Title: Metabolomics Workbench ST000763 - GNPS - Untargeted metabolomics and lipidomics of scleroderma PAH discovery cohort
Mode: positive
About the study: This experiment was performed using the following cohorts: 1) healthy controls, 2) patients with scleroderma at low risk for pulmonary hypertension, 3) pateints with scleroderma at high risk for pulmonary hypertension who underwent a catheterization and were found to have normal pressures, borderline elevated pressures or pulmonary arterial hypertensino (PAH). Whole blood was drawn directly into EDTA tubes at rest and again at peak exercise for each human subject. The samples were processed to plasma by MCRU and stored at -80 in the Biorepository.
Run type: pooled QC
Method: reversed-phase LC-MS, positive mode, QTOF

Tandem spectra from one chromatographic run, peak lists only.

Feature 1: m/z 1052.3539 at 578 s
[1052.3447,999];[88.1127,272];[184.0734,114];[822.6804,86];[992.5902,75];[89.1156,17]

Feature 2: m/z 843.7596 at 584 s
[548.4739,999];[826.6968,921];[546.4588,783];[598.4893,769];[547.4709,586];[545.4555,453];[572.4740,363];[597.4865,335];[600.5050,305];[571.4719,172];[808.6892,155];[574.4882,152];[599.5024,130];[544.4427,109];[261.2210,88];[602.5220,76];[543.4375,71];[573.4863,70];[570.4570,66];[337.2747,49];[262.2250,47];[576.5047,46];[841.0270,44];[243.2095,38];[550.4908,37];[338.2761,32];[601.5198,31];[626.5186,31];[285.2431,30];[263.2362,26];[569.4557,25];[311.2567,25];[549.4824,25];[522.4568,23];[520.4431,22];[244.2142,21]

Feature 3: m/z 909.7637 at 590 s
[909.7598,999];[824.6778,120];[59.0626,51];[899.7023,22];[906.8496,9];[589.5021,6];[797.6589,6]

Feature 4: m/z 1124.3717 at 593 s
[1124.3669,999];[88.1140,165];[899.7257,41];[849.6714,30];[1106.5547,23]

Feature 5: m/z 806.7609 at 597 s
[509.4556,999];[547.4714,966];[561.4862,829];[507.4397,683];[535.4706,635];[521.4553,505];[533.4559,486];[563.5028,326];[575.5027,307];[589.5182,299];[549.4862,147];[519.4401,130];[603.5342,101];[789.6979,83];[577.5192,44];[263.2368,35];[551.5010,33];[537.4864,29];[804.1452,24];[522.5269,21];[788.7773,20];[771.6763,19];[493.4222,17];[523.4663,17]

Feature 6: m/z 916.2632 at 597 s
[604.5373,999];[603.5284,460];[605.5399,204];[898.7582,179];[88.1122,70];[899.7722,68];[916.2658,50];[616.4944,50];[602.5200,50];[899.7394,28];[445.1205,26];[615.4984,24];[371.0988,24];[601.5257,19];[355.0667,19];[341.0135,15];[339.2883,14];[599.4977,12];[617.5126,12];[578.5196,12];[281.0472,11];[880.7595,10]

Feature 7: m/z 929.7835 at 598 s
[102.1281,999];[912.7201,191];[103.1334,116];[100.1135,76];[832.5281,54];[848.5635,48];[576.5287,45];[59.0631,44];[818.5161,42];[101.1135,38];[894.6135,37];[864.5948,37]

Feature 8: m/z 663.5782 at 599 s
[663.5771,999];[369.3536,573];[607.3963,366];[495.2581,364];[576.4158,294];[551.3276,248];[562.4000,147];[645.6777,109];[287.2676,61];[439.2078,50];[102.1279,43];[88.1106,36];[556.2528,34];[296.2451,33];[295.2278,29];[607.3683,24];[219.1994,21];[147.1117,17];[646.7056,12];[259.2412,8]

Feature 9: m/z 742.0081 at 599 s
[742.0062,999];[577.8530,225];[659.9283,132];[576.8403,13];[576.8599,6]

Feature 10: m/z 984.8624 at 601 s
[902.7238,999];[926.7293,99];[899.7146,86];[88.1136,44];[901.7158,43];[102.1287,14];[638.5284,12];[967.7739,11]

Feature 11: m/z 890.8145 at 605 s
[890.8052,999];[88.1134,360];[577.5175,179];[603.5341,115];[575.5005,80];[873.7492,34];[887.9738,11];[617.5134,10];[605.5491,7];[591.4980,7]

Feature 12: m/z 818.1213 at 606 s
[577.5432,999];[601.5165,340];[521.4462,316];[184.0773,188]
